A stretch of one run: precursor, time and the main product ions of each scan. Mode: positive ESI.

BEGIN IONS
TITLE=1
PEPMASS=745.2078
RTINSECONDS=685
123.047 2
329.172 1
438.304 2
467.327 1
725.521 2
725.859 2
743.027 5
743.279 7
743.532 5
745.207 100
END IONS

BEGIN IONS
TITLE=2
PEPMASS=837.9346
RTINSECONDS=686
117.095 1
123.047 1
137.062 1
197.086 1
329.171 1
789.245 1
834.603 1
835.091 1
836.281 1
837.935 100
END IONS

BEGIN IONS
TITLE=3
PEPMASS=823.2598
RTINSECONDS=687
123.046 1
181.092 1
195.108 1
197.087 2
774.226 2
774.551 2
774.890 2
775.226 1
821.591 2
823.259 100
END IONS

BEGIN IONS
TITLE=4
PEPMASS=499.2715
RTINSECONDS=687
123.047 100
137.062 35
181.091 92
193.091 36
195.107 33
197.086 41
209.087 39
237.118 64
255.132 56
295.162 42
END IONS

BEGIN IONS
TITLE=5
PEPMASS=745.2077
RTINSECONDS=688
409.283 1
438.303 2
447.312 1
467.326 1
496.351 1
737.532 1
743.031 1
743.280 2
743.529 2
745.208 100
END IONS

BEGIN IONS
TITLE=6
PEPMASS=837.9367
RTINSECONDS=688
123.046 1
137.064 1
175.139 1
197.086 1
438.302 1
467.329 1
519.357 1
525.373 1
835.612 1
837.935 100
END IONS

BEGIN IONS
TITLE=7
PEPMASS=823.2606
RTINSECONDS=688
123.046 1
181.091 1
209.086 1
438.303 1
526.362 1
774.226 1
774.559 2
774.894 1
821.599 1
823.259 100
END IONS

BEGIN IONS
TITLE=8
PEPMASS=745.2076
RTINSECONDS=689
409.282 1
438.306 1
467.328 2
467.830 1
496.349 1
525.373 1
679.491 1
743.275 1
743.532 1
745.207 100
END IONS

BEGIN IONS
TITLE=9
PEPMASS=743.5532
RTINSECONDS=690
380.263 56
409.282 84
438.306 83
447.311 68
467.327 100
496.350 75
525.374 73
679.489 61
737.533 61
740.528 59
END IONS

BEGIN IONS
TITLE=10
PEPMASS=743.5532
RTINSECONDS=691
380.261 57
409.284 75
438.304 85
467.326 100
467.828 51
496.348 80
525.371 66
554.391 48
737.532 64
740.270 50
END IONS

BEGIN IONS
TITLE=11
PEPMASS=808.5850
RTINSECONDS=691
123.046 1
137.062 1
759.550 2
759.887 3
760.220 2
760.548 1
806.563 1
806.814 1
806.915 2
808.582 100
END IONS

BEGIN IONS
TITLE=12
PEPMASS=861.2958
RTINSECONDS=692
467.323 2
496.350 2
808.250 4
808.583 4
808.922 3
837.601 3
837.936 2
857.618 2
857.948 3
861.295 100
END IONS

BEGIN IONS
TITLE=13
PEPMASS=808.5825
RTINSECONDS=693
117.097 1
438.303 1
475.323 1
504.347 1
505.354 1
745.205 1
759.881 2
760.215 1
806.920 2
808.583 100
END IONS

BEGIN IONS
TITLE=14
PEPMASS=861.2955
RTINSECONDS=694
496.348 2
554.393 2
808.250 3
808.582 4
808.916 3
837.931 2
857.279 2
857.614 4
857.957 3
861.295 100
END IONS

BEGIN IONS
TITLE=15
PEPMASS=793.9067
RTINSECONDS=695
744.873 4
745.208 7
745.539 5
745.875 3
790.559 4
790.809 4
791.059 3
791.315 2
791.563 2
793.907 100
END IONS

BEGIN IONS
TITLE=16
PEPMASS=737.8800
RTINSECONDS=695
380.262 52
409.283 81
438.307 90
438.807 57
447.311 48
467.327 100
496.349 84
505.353 45
525.370 67
554.392 53
END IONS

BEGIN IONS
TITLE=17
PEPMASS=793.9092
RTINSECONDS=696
197.086 1
744.873 4
745.210 5
745.542 4
745.876 2
790.563 2
790.813 3
791.063 3
791.315 3
793.909 100
END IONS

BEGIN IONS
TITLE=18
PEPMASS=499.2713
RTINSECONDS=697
123.047 100
137.061 35
181.090 57
183.071 31
195.107 34
197.087 38
209.087 33
223.103 31
237.119 37
255.130 43
END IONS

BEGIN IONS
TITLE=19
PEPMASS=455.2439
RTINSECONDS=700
123.047 100
137.063 54
181.091 50
193.091 40
197.087 39
209.087 62
223.101 45
237.120 56
255.130 31
267.131 27
END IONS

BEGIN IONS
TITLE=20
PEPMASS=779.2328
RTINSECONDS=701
123.046 1
137.063 1
209.085 1
255.131 1
403.212 1
438.304 1
460.317 1
467.324 1
496.349 1
779.231 100
END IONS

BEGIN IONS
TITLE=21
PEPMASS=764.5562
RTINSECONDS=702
123.046 2
197.087 2
447.313 1
745.206 2
762.037 1
762.284 3
762.542 3
762.789 1
763.041 1
764.557 100
END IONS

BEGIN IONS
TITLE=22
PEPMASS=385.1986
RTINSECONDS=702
123.046 76
137.064 20
179.074 26
181.090 43
183.071 49
193.090 18
195.107 31
197.084 24
237.115 19
255.129 100
END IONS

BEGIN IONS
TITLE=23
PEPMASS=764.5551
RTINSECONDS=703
409.283 1
438.302 1
447.309 1
467.324 1
496.350 1
525.373 1
762.035 1
762.283 2
762.539 2
764.554 100
END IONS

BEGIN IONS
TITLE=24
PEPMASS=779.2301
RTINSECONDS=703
117.095 1
123.047 1
137.062 1
195.108 1
197.086 1
409.284 1
431.293 1
460.318 1
489.342 1
779.231 100
END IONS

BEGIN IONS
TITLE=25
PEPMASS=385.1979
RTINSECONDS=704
121.066 32
123.046 77
137.061 26
181.089 30
183.070 61
195.105 23
197.085 30
223.104 29
237.120 37
255.131 100
END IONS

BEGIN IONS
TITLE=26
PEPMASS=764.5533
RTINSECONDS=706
380.259 1
409.281 1
438.303 2
467.324 2
496.346 1
525.373 1
554.391 1
679.484 1
762.286 1
764.554 100
END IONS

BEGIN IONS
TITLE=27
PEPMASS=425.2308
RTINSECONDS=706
123.046 100
137.061 38
181.089 76
183.068 48
197.085 40
209.086 38
235.138 39
237.117 50
295.166 50
423.250 40
END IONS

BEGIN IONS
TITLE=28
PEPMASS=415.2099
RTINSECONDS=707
123.047 61
137.062 20
181.090 18
193.092 14
197.085 33
209.087 100
211.103 17
223.101 16
255.130 42
267.131 17
END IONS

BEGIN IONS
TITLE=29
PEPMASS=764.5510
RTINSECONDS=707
409.280 1
438.305 2
447.305 1
467.326 2
496.346 1
496.848 1
525.369 1
554.394 1
583.415 1
764.552 100
END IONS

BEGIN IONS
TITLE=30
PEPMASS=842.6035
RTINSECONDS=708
117.094 1
123.045 1
197.085 1
209.085 2
255.129 1
447.302 1
468.314 1
839.466 1
840.939 2
842.603 100
END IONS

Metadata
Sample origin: Mus musculus
Acquired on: maXis
Preparation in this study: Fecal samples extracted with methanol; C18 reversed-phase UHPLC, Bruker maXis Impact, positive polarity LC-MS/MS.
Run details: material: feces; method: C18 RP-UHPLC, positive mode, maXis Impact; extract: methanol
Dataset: SEED Mouse Fecal
Tags: mouse, fecal, SEED
